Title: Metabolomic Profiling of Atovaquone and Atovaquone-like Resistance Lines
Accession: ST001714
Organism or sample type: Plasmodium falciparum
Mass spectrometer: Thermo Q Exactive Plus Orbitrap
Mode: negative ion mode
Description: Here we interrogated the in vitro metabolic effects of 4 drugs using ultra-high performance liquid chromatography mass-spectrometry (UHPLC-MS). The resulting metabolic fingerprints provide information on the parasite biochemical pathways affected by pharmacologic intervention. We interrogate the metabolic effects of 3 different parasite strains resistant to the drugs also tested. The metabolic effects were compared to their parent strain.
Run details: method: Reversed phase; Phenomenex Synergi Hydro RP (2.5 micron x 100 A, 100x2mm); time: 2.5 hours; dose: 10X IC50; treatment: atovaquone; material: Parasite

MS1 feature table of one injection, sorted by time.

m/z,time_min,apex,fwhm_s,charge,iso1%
262.048,5.92,1.0e5,9,-,-
218.140,5.93,6.1e5,220,-,-
322.061,5.93,4.3e5,9,1,14
260.059,5.93,4.2e5,9,1,10
351.133,5.93,3.3e5,6,1,19
232.059,5.93,1.4e5,9,1,10
329.151,5.93,1.2e5,6,-,-
303.989,5.93,1.2e5,9,1,12
404.064,5.93,1.1e5,10,1,15
337.026,5.93,9.0e4,9,-,-
284.030,5.93,9.0e4,9,-,-
211.010,5.94,5.4e5,211,-,-
157.123,5.94,3.2e5,164,-,-
143.108,5.94,1.7e5,243,-,-
222.030,5.94,1.3e5,9,1,9
118.927,5.94,1.3e5,8,-,-
129.092,5.94,1.2e5,213,-,-
256.119,5.94,9.1e4,9,-,-
171.139,5.95,1.7e5,217,-,-
179.056,5.99,6.6e5,14,1,7
272.054,5.99,5.4e5,8,1,8
274.104,5.99,4.3e5,13,1,11
201.957,5.99,1.7e5,192,-,-
425.081,6.01,3.8e5,11,1,14
167.997,6.09,1.1e5,12,-,-
277.054,6.11,3.7e5,13,1,9
118.927,6.11,1.2e5,6,-,-
307.984,6.11,1.1e5,13,-,-
487.252,6.12,1.4e5,8,1,20
105.019,6.17,1.8e5,9,-,-
118.927,6.17,1.1e5,9,-,-
336.087,6.20,1.2e5,8,1,12
349.077,6.22,1.3e5,7,1,18
269.075,6.24,1.7e5,8,1,9
119.035,6.24,1.4e5,17,-,-
544.978,6.37,1.2e5,12,1,20
563.023,6.37,1.1e5,13,1,14
543.021,6.38,1.7e5,12,1,15
119.035,6.38,1.5e5,6,-,-
549.038,6.38,1.4e5,13,1,14
152.064,6.39,1.1e5,61,-,-
135.045,6.52,1.3e5,208,-,-
282.084,6.54,5.9e5,5,1,11
241.012,6.57,1.3e5,8,-,-
263.994,6.60,5.6e5,142,-,-
201.025,6.60,1.5e5,138,1,7
233.964,6.60,1.1e5,57,-,-
236.106,6.60,1.0e5,4,-,-
220.996,6.60,9.5e4,138,-,-
288.156,6.62,1.0e5,7,-,-
313.102,6.64,1.7e5,8,1,12
251.974,6.65,1.7e5,34,-,-
176.093,6.66,9.8e4,147,-,-
236.971,6.67,1.9e5,139,1,9
221.983,6.67,1.2e5,115,-,-
174.113,6.67,1.2e5,47,-,-
209.963,6.67,1.2e5,46,-,-
291.989,6.68,6.4e5,144,-,-
234.976,6.68,5.0e5,141,-,-
158.118,6.68,5.0e5,36,-,-
231.978,6.68,1.0e5,32,-,-
351.079,6.69,1.2e5,11,-,-
248.097,6.74,6.1e5,29,-,-
202.987,6.74,1.9e5,134,-,-
345.062,6.74,1.6e5,11,1,13
347.019,6.74,9.2e4,13,-,-
190.037,6.78,9.1e4,21,-,-
367.052,6.81,2.1e5,6,1,9
260.976,6.81,1.8e5,6,-,-
164.957,6.81,9.7e4,7,-,-
211.001,6.82,3.9e5,12,1,6
465.117,6.82,9.4e4,4,-,-
298.931,6.83,9.6e4,6,-,-
336.887,6.84,1.4e5,5,-,-
503.073,6.84,1.2e5,4,1,21
465.029,6.84,9.9e4,6,-,-
210.910,6.84,9.5e4,10,-,-
601.050,6.84,9.2e4,4,-,-
254.959,6.85,6.7e5,10,1,5
579.068,6.85,3.9e5,5,1,15
149.045,6.85,1.2e5,53,-,-
434.864,6.85,9.0e4,5,-,-
194.906,6.86,9.6e4,8,-,-
159.939,6.87,4.4e5,20,-,-
198.918,6.87,2.3e5,9,-,-
191.073,6.87,2.2e5,14,-,-
96.959,6.87,1.8e5,3,-,-
677.045,6.87,1.5e5,5,1,17
101.024,6.87,1.4e5,54,-,-
241.928,6.87,1.1e5,11,-,-
212.910,6.87,8.9e4,10,-,-
269.923,6.88,4.5e5,11,-,-
216.961,6.88,3.5e5,13,-,-
194.901,6.88,1.4e5,2,-,-
532.841,6.88,1.1e5,7,-,-
190.965,6.89,2.8e5,4,-,-
161.936,6.89,1.6e5,16,1,15
119.032,6.89,1.1e5,9,-,-
116.921,6.89,1.1e5,22,-,-
158.941,6.89,8.8e4,13,-,-
